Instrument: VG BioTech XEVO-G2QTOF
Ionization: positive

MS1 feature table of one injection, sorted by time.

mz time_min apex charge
283.170 6.91 4.0e2 -
163.040 6.91 3.1e2 -
1008.544 6.91 2.5e2 2
405.278 6.91 2.3e2 -
470.256 6.91 1.6e2 -
125.097 6.91 1.5e2 -
127.041 6.91 1.3e2 -
314.139 6.91 1.2e2 -
533.229 6.91 3.3e2 -
1008.805 6.91 2.1e2 -
131.531 6.91 1.2e2 -
671.348 6.92 3.7e2 -
139.989 6.92 2.3e2 -
153.129 6.92 2.0e2 -
493.191 6.92 1.7e2 -
185.152 6.92 1.4e2 -
743.256 6.92 1.2e2 -
199.135 6.92 1.7e2 -
181.121 6.93 4.7e2 -
525.223 6.93 4.0e2 1
228.192 6.93 3.2e2 -
1008.313 6.93 1.5e2 -
1008.555 6.93 1.6e2 -
175.143 6.93 1.3e2 -
158.964 6.93 2.7e2 -
301.285 6.93 2.0e2 -
677.285 6.94 2.3e2 -
199.131 6.94 1.4e2 -
527.205 6.94 1.2e2 -
455.277 6.94 2.6e2 -
423.284 6.94 1.6e2 -
741.273 6.95 2.5e2 1
543.230 6.95 1.5e2 -
355.098 6.95 1.4e2 -
171.145 6.95 1.3e2 -
147.934 6.95 1.1e2 -
741.254 6.95 2.0e2 -
678.283 6.95 2.0e2 -
112.518 6.95 1.4e2 -
295.224 6.95 1.2e2 -
158.154 6.96 3.7e2 -
141.983 6.96 1.1e2 -
184.984 6.97 2.5e2 -
90.507 6.97 2.5e2 -
648.223 6.97 1.4e2 -
195.993 6.98 2.0e2 -
291.195 6.98 1.8e2 -
156.990 6.98 1.1e2 -
251.138 6.98 4.2e2 1
163.041 6.98 2.9e2 -
541.218 6.99 2.0e2 -
493.185 6.99 1.7e2 -
449.096 6.99 1.6e2 -
139.987 7.00 2.4e2 -
184.980 7.00 1.2e2 -
224.168 7.00 1.6e2 -
509.182 7.00 1.5e2 -
110.021 7.01 2.7e2 -
188.955 7.01 1.5e2 -
112.519 7.01 1.4e2 -
295.224 7.02 1.7e2 -
130.049 7.02 1.5e2 -
541.226 7.03 2.0e2 -
405.276 7.03 1.4e2 -
441.297 7.03 1.2e2 -
343.232 7.03 1.2e2 -
527.190 7.04 2.1e2 -
675.255 7.04 5.5e2 -
900.287 7.04 2.6e2 -
1123.861 7.04 2.2e2 2
1124.610 7.04 1.5e2 -
182.961 7.04 1.3e2 -
190.956 7.05 1.8e2 -
163.037 7.07 3.2e2 -
527.184 7.07 1.9e2 -
149.131 7.07 1.5e2 -
139.986 7.07 1.4e2 -
183.136 7.08 1.9e2 -
130.966 7.08 1.6e2 -
113.016 7.08 1.3e2 -
130.007 7.08 4.0e2 -
900.087 7.08 2.5e2 -
128.949 7.08 2.2e2 -
223.989 7.08 2.1e2 -
186.981 7.08 1.9e2 -
527.201 7.08 1.1e2 -
251.138 7.08 3.9e2 -
311.223 7.08 1.6e2 -
648.216 7.08 1.4e2 -
111.519 7.09 1.4e2 -
214.093 7.09 1.4e2 -
153.126 7.09 1.3e2 -
148.063 7.09 1.3e2 -
186.958 7.09 1.3e2 -
147.115 7.10 1.6e2 -
91.501 7.10 1.6e2 -
141.983 7.10 1.4e2 -
675.267 7.10 2.3e2 -
158.961 7.11 5.0e2 -
110.020 7.11 2.3e2 -
449.097 7.11 1.2e2 -
112.517 7.11 2.2e2 -
449.119 7.11 1.9e2 -
167.142 7.11 1.4e2 -
102.011 7.11 1.7e2 -
609.167 7.11 1.3e2 -
149.936 7.12 1.2e2 -
314.139 7.12 1.1e2 -
139.982 7.12 1.4e2 -
343.233 7.13 1.4e2 -
251.134 7.13 3.2e2 -
449.108 7.13 2.3e2 -
142.120 7.13 1.3e2 -
224.157 7.13 1.4e2 -
483.203 7.13 1.3e2 -
171.136 7.13 1.3e2 -
167.147 7.13 1.2e2 -
541.224 7.14 2.4e2 -
253.215 7.14 1.4e2 -
112.518 7.14 1.4e2 -
147.119 7.14 1.2e2 -
90.510 7.15 2.2e2 -
675.270 7.15 1.5e2 1
541.207 7.15 5.3e2 -
251.142 7.15 4.8e2 -
143.040 7.15 1.7e2 -
156.992 7.15 1.2e2 -
163.039 7.16 5.1e2 -
139.987 7.16 3.1e2 -
190.957 7.16 1.6e2 -
185.157 7.16 1.3e2 -
199.176 7.16 1.3e2 -
589.210 7.17 2.2e2 -
537.213 7.17 1.7e2 -
167.138 7.17 1.3e2 -
90.505 7.17 3.1e2 -
433.331 7.17 2.2e2 -
128.950 7.17 1.7e2 -
131.534 7.17 1.6e2 -
186.976 7.17 1.1e2 -
142.122 7.17 2.2e2 -
158.959 7.18 4.9e2 -
153.127 7.18 1.7e2 -
449.100 7.18 1.6e2 -
171.153 7.18 1.2e2 -
171.992 7.18 1.5e2 -
147.929 7.18 1.2e2 -
185.154 7.18 1.2e2 -
529.186 7.19 1.7e2 -
113.016 7.19 1.3e2 -
265.151 7.19 1.1e2 -
140.994 7.19 1.4e2 -
224.166 7.20 2.2e2 -
188.956 7.20 1.7e2 -
182.959 7.20 1.2e2 -
291.197 7.20 1.2e2 -
153.129 7.21 1.4e2 -
90.507 7.21 2.8e2 -
524.225 7.21 1.8e2 -
135.115 7.21 1.3e2 -
527.206 7.21 1.8e2 -
295.225 7.21 1.6e2 -
542.254 7.21 1.6e2 -
190.955 7.21 1.5e2 -
511.195 7.21 1.3e2 -
149.932 7.21 1.2e2 -
169.981 7.21 1.2e2 -
525.231 7.22 5.7e2 -
563.173 7.22 1.6e2 -
184.984 7.22 3.1e2 -
527.187 7.22 2.2e2 -
525.213 7.23 2.7e2 -
563.193 7.23 2.0e2 -
149.130 7.25 1.8e2 -
113.015 7.25 1.6e2 -
467.253 7.25 1.6e2 -
275.199 7.25 1.4e2 -
199.168 7.25 1.3e2 -
186.956 7.25 1.3e2 -
467.244 7.25 3.4e2 -
141.982 7.25 1.4e2 -
186.985 7.25 1.3e2 -
182.987 7.26 1.3e2 -
211.169 7.26 1.2e2 -
151.035 7.26 1.4e2 -
123.118 7.26 1.3e2 -
213.184 7.26 1.2e2 -
188.963 7.26 1.2e2 -
525.231 7.27 2.7e2 1
143.039 7.27 1.9e2 -
609.167 7.27 1.6e2 -
130.969 7.27 1.1e2 -
167.143 7.27 1.9e2 -
355.103 7.28 1.5e2 -
239.162 7.28 1.3e2 -
275.202 7.28 1.2e2 -
343.301 7.28 1.2e2 -
90.507 7.28 2.7e2 -
128.951 7.28 1.8e2 -
525.224 7.28 1.3e2 -
163.038 7.29 3.8e2 -
111.521 7.29 3.7e2 -
184.987 7.29 3.5e2 -
130.049 7.29 2.1e2 -
130.003 7.29 1.8e2 -
116.071 7.29 1.5e2 -
277.179 7.29 3.3e2 -
182.964 7.29 1.5e2 -
156.991 7.29 1.5e2 -
295.231 7.29 1.2e2 -
163.033 7.29 1.2e2 -
130.008 7.30 3.6e2 -
169.975 7.30 1.8e2 -
253.215 7.30 2.0e2 -
251.201 7.31 1.5e2 -
149.134 7.31 1.4e2 -
184.985 7.31 3.6e2 -
537.199 7.31 2.4e2 -
158.965 7.31 2.2e2 -
186.983 7.31 1.9e2 -
112.517 7.31 1.6e2 -
149.930 7.31 1.4e2 -
188.958 7.31 1.2e2 -
516.261 7.31 2.4e2 -
228.270 7.32 2.0e2 -
181.159 7.32 1.4e2 -
140.998 7.32 1.3e2 -
538.200 7.32 1.2e2 -
153.125 7.33 1.7e2 -
182.961 7.33 1.3e2 -
544.302 7.34 2.8e2 -
537.183 7.34 2.5e2 -
481.220 7.34 1.8e2 -
185.153 7.34 1.2e2 -
516.249 7.34 2.5e2 -
110.019 7.34 2.6e2 -
253.208 7.34 1.2e2 -
517.263 7.34 1.2e2 -
230.247 7.35 5.9e2 -
147.931 7.35 1.7e2 -
142.124 7.35 1.8e2 -
449.112 7.36 2.9e2 -
648.215 7.36 1.4e2 -
186.956 7.36 1.3e2 -
130.968 7.36 1.2e2 -
143.035 7.36 1.2e2 -
449.099 7.36 2.8e2 -
153.128 7.36 2.5e2 -
111.519 7.37 2.6e2 -
223.987 7.37 2.3e2 -
139.988 7.37 2.0e2 -
231.250 7.37 1.6e2 -
636.322 7.37 1.6e2 -
537.177 7.37 1.2e2 -
148.059 7.37 1.8e2 -
224.169 7.37 1.8e2 -
673.273 7.37 1.2e2 -
171.149 7.38 1.4e2 -
110.016 7.38 1.4e2 -
130.052 7.38 2.2e2 -
251.133 7.38 2.2e2 -
142.119 7.38 1.9e2 -
169.980 7.39 1.9e2 -
163.045 7.39 1.6e2 -
648.224 7.39 1.6e2 -
453.263 7.39 1.6e2 -
672.263 7.39 1.5e2 -
199.165 7.39 1.2e2 -
153.126 7.40 2.3e2 -
184.992 7.40 1.3e2 -
182.961 7.43 1.5e2 -
213.181 7.43 1.4e2 -
171.142 7.43 1.2e2 -
112.518 7.43 1.8e2 -
465.227 7.44 5.6e2 -
111.522 7.44 2.4e2 -
251.139 7.45 4.4e2 -
527.194 7.45 3.5e2 -
163.040 7.45 3.1e2 -
466.236 7.46 1.5e2 -
153.129 7.46 1.9e2 -
186.978 7.46 1.5e2 -
153.126 7.47 1.6e2 -
128.952 7.47 1.4e2 -
1120.361 7.47 1.3e2 -
261.049 7.47 1.2e2 -
184.986 7.48 4.5e2 -
90.506 7.48 3.3e2 -
1006.836 7.48 2.4e2 -
648.212 7.48 1.7e2 -
150.027 7.48 1.4e2 -
519.239 7.48 2.0e2 -
130.964 7.48 1.6e2 -
295.220 7.48 1.4e2 -
143.038 7.49 1.5e2 -
186.982 7.49 1.4e2 -
130.048 7.49 1.4e2 -
253.211 7.49 1.3e2 -
537.264 7.49 1.2e2 -
1004.319 7.49 2.5e2 -
1004.808 7.49 2.0e2 -
156.990 7.49 1.2e2 -
143.043 7.49 1.2e2 -
102.032 7.50 1.1e2 -
139.987 7.50 2.2e2 -
484.271 7.50 1.2e2 -
131.534 7.50 1.2e2 -
512.303 7.51 2.9e2 -
1007.060 7.51 2.0e2 -
112.516 7.51 1.6e2 -
449.236 7.51 4.9e2 1
1006.815 7.51 1.5e2 -
165.124 7.51 1.4e2 -
235.172 7.51 1.6e2 -
293.208 7.51 1.4e2 -
1007.296 7.51 1.2e2 -
1007.071 7.52 2.8e2 -
171.150 7.52 1.7e2 -
154.990 7.52 1.2e2 -
113.016 7.52 2.4e2 -
171.139 7.52 1.6e2 -
355.098 7.52 1.1e2 -
91.506 7.52 1.1e2 -
1007.343 7.53 1.2e2 -
265.151 7.53 1.2e2 -
199.168 7.53 1.4e2 -
223.987 7.53 1.4e2 -
102.012 7.54 2.2e2 -
1004.565 7.54 1.4e2 -
275.203 7.54 1.2e2 -
147.931 7.54 1.7e2 -
251.138 7.55 4.0e2 -
184.982 7.55 3.7e2 -
251.201 7.55 2.0e2 -
1007.321 7.55 1.6e2 2
163.148 7.55 1.2e2 -
224.162 7.55 3.1e2 -
252.139 7.56 1.4e2 -
141.983 7.56 1.1e2 -
169.978 7.56 2.4e2 -
139.983 7.56 1.8e2 -
158.960 7.59 3.6e2 -
110.022 7.59 2.1e2 -
112.519 7.59 1.5e2 -
149.930 7.59 1.4e2 -
355.107 7.60 1.5e2 -
295.230 7.60 1.3e2 -
195.994 7.60 1.2e2 -
111.517 7.60 1.1e2 -
90.505 7.61 2.6e2 -
148.059 7.61 2.4e2 -
1006.835 7.61 1.4e2 -
171.139 7.61 1.3e2 -
169.082 7.61 1.3e2 -
224.166 7.62 3.0e2 -
110.018 7.62 2.5e2 -
1007.068 7.62 1.4e2 -
295.236 7.62 1.2e2 -
186.981 7.62 2.5e2 -
140.997 7.62 1.8e2 -
156.993 7.62 1.2e2 -
265.155 7.63 1.6e2 -
1006.556 7.63 1.2e2 -
449.109 7.64 3.0e2 -
181.160 7.64 1.9e2 -
648.215 7.64 1.6e2 -
177.055 7.64 1.3e2 -
139.988 7.64 2.5e2 -
251.201 7.64 2.4e2 -
293.209 7.65 2.0e2 -
142.120 7.65 1.6e2 -
163.036 7.66 3.2e2 -
130.050 7.66 2.0e2 -
131.531 7.66 1.9e2 -
169.979 7.66 1.9e2 -
148.060 7.66 1.8e2 -
171.150 7.66 2.3e2 -
113.018 7.66 1.5e2 -
156.988 7.66 1.4e2 -
251.141 7.67 3.5e2 -
91.502 7.67 1.4e2 -
163.040 7.67 2.9e2 -
197.154 7.67 1.5e2 -
153.127 7.68 1.2e2 -
112.521 7.68 1.3e2 -
112.518 7.69 1.5e2 -
253.213 7.69 1.3e2 -
345.599 7.70 2.8e2 -
172.168 7.72 5.9e2 -
556.256 7.72 5.5e2 1
1038.406 7.72 4.3e2 -
305.573 7.72 4.2e2 -
184.983 7.72 2.8e2 -
324.090 7.72 2.7e2 -
1060.336 7.72 2.5e2 -
309.112 7.72 2.2e2 -
622.188 7.72 1.8e2 -
610.144 7.72 1.6e2 -
530.164 7.72 1.5e2 -
224.166 7.75 2.5e2 -
